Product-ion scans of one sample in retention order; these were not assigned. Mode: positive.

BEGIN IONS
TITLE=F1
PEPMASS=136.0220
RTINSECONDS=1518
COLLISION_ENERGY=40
109.0110 7
136.0221 100
END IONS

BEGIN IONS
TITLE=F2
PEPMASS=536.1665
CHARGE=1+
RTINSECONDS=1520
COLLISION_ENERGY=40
71.8994 6
73.0471 35
91.0575 24
149.0454 24
167.0559 36
223.0640 8
225.0433 8
239.0967 12
266.9995 13
281.0524 14
283.0311 15
299.0626 100
344.9770 22
359.0320 7
415.0342 11
503.1115 10
END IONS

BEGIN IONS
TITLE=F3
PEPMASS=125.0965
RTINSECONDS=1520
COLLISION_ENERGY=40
50.8977 36
125.0961 100
END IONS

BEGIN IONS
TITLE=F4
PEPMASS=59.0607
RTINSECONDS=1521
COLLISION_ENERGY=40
56.2297 2
59.0607 100
END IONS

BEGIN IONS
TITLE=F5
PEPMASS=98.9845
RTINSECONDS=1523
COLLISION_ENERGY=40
56.0626 2
71.0496 2
81.0700 3
98.9845 100
END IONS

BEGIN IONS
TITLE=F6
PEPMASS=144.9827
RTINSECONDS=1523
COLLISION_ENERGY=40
75.0851 29
121.9666 100
131.9707 26
END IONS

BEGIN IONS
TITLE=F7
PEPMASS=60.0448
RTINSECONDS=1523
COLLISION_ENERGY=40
50.2600 3
50.7340 3
51.3566 3
60.0447 100
END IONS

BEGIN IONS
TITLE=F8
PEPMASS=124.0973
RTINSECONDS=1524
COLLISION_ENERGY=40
83.0603 100
108.9935 64
END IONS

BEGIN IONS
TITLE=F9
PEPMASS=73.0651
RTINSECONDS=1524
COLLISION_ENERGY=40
59.5963 3
73.0650 100
END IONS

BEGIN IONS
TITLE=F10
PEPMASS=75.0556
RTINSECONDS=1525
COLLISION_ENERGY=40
58.0291 100
68.4205 6
75.0557 59
END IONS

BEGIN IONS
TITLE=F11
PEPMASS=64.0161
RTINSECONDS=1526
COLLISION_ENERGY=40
51.2733 84
52.8948 75
53.1029 77
53.6539 85
54.0156 82
54.6152 89
54.8272 79
55.3837 79
55.9420 86
55.9693 75
55.9798 80
56.8748 83
57.4270 79
58.0414 83
58.1123 92
58.6836 100
58.9779 76
59.3754 80
60.3222 87
61.4182 82
61.8990 85
62.2543 84
END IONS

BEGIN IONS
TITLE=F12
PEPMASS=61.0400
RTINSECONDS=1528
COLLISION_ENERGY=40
58.9806 1
61.0400 100
END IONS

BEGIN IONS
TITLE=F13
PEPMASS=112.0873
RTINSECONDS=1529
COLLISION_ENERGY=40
95.0605 100
112.0868 56
END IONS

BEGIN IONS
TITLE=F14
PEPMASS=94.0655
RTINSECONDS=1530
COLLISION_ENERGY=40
53.2094 2
57.2549 2
61.5805 2
76.8799 2
90.5783 2
94.0655 100
END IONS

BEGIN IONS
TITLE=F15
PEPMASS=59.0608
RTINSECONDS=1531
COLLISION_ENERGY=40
59.0495 32
59.0607 100
END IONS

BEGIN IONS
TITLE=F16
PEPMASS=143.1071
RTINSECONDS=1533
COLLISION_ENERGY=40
115.0873 100
119.0131 52
END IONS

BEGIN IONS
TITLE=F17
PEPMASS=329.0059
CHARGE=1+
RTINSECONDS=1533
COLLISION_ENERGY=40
98.9845 100
174.9929 12
176.9891 7
252.9968 4
END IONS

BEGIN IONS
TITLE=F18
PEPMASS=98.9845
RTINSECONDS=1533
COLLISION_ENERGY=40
55.0181 3
56.0500 2
71.0487 2
80.9736 2
82.0292 4
98.9845 100
END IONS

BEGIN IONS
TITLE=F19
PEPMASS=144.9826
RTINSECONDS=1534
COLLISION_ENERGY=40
67.9817 28
91.0755 30
121.9662 100
END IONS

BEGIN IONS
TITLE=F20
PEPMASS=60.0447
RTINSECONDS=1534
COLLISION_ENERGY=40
54.1507 3
54.1889 3
60.0447 100
END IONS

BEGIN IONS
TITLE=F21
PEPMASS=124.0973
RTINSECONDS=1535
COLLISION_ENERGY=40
56.9404 86
83.0608 100
END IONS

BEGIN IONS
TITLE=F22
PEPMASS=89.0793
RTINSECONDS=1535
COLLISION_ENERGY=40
71.0189 7
71.0686 22
72.0446 89
89.0792 100
END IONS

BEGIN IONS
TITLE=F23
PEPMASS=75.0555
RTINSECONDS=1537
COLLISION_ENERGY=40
58.0291 100
59.5734 5
66.8434 5
70.2747 5
75.0555 63
END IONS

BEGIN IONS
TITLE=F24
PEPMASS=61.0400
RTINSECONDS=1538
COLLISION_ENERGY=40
61.0400 100
END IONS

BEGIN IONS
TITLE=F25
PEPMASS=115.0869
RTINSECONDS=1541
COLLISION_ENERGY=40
55.0547 24
69.0703 24
70.0736 21
72.0810 47
80.0579 32
97.0846 22
98.0604 79
115.0871 100
END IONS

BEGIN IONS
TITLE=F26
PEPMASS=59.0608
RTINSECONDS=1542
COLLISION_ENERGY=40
50.1800 2
59.0607 100
END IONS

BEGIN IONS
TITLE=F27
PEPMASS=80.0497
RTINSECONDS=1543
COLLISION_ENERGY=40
53.0391 2
80.0497 100
END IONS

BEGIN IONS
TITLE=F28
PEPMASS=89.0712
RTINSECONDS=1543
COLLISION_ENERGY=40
62.0205 8
62.8906 10
71.0689 31
72.0446 100
89.0721 37
END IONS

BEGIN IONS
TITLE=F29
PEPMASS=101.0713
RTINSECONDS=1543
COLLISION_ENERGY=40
55.0547 81
59.0498 45
59.0609 100
83.0498 43
99.1208 38
101.0726 54
END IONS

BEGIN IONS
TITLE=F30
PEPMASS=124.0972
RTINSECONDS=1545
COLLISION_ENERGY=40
70.0260 51
83.0605 100
END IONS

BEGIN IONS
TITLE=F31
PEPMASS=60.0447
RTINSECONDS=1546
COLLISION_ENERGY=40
60.0447 100
60.0559 21
60.0811 32
END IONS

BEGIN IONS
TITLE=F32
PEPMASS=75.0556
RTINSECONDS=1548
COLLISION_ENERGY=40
53.3993 4
54.2588 4
58.0291 100
72.2826 4
75.0555 49
END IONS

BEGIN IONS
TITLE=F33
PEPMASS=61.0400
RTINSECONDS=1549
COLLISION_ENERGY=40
61.0400 100
END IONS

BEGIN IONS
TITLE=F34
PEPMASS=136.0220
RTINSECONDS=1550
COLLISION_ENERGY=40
109.0110 7
136.0220 100
END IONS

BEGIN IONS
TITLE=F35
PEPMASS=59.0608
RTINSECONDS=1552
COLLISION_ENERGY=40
55.5629 2
57.0577 2
59.0608 100
END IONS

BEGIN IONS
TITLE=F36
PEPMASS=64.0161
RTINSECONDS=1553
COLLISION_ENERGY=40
56.6293 100
END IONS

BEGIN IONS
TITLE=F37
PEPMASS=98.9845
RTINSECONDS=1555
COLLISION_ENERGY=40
50.9289 2
82.0292 2
98.9845 100
END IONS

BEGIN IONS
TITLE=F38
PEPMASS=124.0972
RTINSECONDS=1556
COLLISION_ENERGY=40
124.0393 19
124.0760 18
124.0870 100
124.1116 8
END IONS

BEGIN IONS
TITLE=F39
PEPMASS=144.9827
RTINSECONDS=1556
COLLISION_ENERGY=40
51.1203 26
60.1888 25
74.1871 26
75.3716 29
121.9666 100
122.4913 30
END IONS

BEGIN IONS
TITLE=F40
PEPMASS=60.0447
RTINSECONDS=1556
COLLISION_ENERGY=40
50.5332 3
60.0447 100
END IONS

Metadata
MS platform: Thermo Q Exactive HF-X Orbitrap
Study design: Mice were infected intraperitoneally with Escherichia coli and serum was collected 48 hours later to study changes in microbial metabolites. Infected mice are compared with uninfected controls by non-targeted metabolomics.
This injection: run type: pooled QC; method: positive ion data-dependent MS/MS; chromatography: HILIC; SeQuant ZIC- pHILIC (150 x 2.1mm,5um); material: Blood (serum)
Title: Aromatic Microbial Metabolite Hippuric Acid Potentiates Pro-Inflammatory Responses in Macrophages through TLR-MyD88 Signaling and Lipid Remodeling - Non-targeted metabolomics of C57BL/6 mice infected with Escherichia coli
